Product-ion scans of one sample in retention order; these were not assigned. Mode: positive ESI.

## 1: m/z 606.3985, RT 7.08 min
89.063	98
103.039	91
122.068	101
133.086	146
135.118	91
151.089	181
166.087	100
177.119	193
301.140	105
406.210	102
496.319	98
578.860	100
604.387	104
606.395	999

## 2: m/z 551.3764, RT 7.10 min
124.078	238
133.084	999
146.094	133
164.937	208
172.095	131
177.113	133
191.129	158
233.170	160
271.155	245
313.194	135
349.184	334
533.988	137
548.675	208
549.016	430

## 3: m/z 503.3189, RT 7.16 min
131.072	146
133.084	101
135.028	71
177.114	176
180.073	84
301.141	88
305.159	89
313.199	94
377.292	76
391.189	91
467.311	374
467.811	330
468.305	149
503.318	999

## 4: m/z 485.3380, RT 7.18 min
87.048	422
117.092	984
140.080	451
172.098	951
175.135	630
254.101	402
255.154	834
256.160	364
313.201	999
331.203	616
386.164	417
430.285	587
447.305	412
466.232	369

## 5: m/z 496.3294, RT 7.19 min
102.070	18
117.088	20
121.070	17
152.042	15
172.094	19
203.116	16
281.170	16
313.199	20
331.209	26
371.233	17
389.255	20
493.328	23
493.822	25
496.328	999

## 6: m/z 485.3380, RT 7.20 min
117.091	876
133.091	332
147.058	343
172.097	999
173.104	313
175.138	403
254.100	772
255.100	313
255.159	298
313.199	556
331.202	414
389.251	910
429.288	350
445.277	287

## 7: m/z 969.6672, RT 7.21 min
115.072	11
133.091	9
172.093	8
175.132	16
241.008	8
285.840	8
397.197	8
495.292	8
708.649	7
801.631	9
823.330	8
966.722	10
967.664	8
969.668	999

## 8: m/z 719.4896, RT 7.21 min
89.057	9
133.086	38
144.078	14
147.070	11
166.091	16
166.189	9
177.112	25
187.099	11
188.102	68
210.117	11
252.118	9
329.231	9
716.453	14
719.490	999

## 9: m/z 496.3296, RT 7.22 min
117.095	31
133.085	37
144.077	18
156.952	19
164.926	18
172.096	20
252.146	21
254.101	19
255.157	20
313.201	23
429.286	23
487.313	30
493.821	18
496.329	999

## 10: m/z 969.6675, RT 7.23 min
107.967	8
117.090	19
146.099	11
172.099	9
175.137	16
231.120	8
232.119	8
276.158	10
561.358	9
897.220	9
915.524	9
930.194	9
966.730	17
969.668	999

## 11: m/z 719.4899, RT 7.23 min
87.044	25
102.067	21
124.084	29
144.074	47
157.124	21
166.088	20
168.105	32
188.103	45
254.102	27
309.190	22
393.218	32
397.264	25
487.772	20
719.489	999

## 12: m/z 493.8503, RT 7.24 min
81.075	398
99.045	422
102.070	318
117.093	999
131.070	606
194.111	323
203.110	681
233.174	328
254.107	815
289.131	408
371.307	343
375.113	338
487.334	452
491.316	323

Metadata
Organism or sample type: Bacillus subtilis with Zea mays
MS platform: maXis
Study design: Bacillus subtilis and Bacillus pumilus were inoculated with maize seed coat in soil and agar, and the rhizosphere was extracted with 80% methanol. The design compares inoculated samples with an LB-only control and soil-and-agar background.
Preparation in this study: Rhizosphere extracted with 80% methanol; maXis QTOF, C18 column, positive mode, 5 µL injection.
This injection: method: C18 column, positive mode, maXis; extract: 80% methanol; material: maize rhizosphere; treatment: Bacillus subtilis inoculation
Study: 2015 10 05 BacilliInteractions
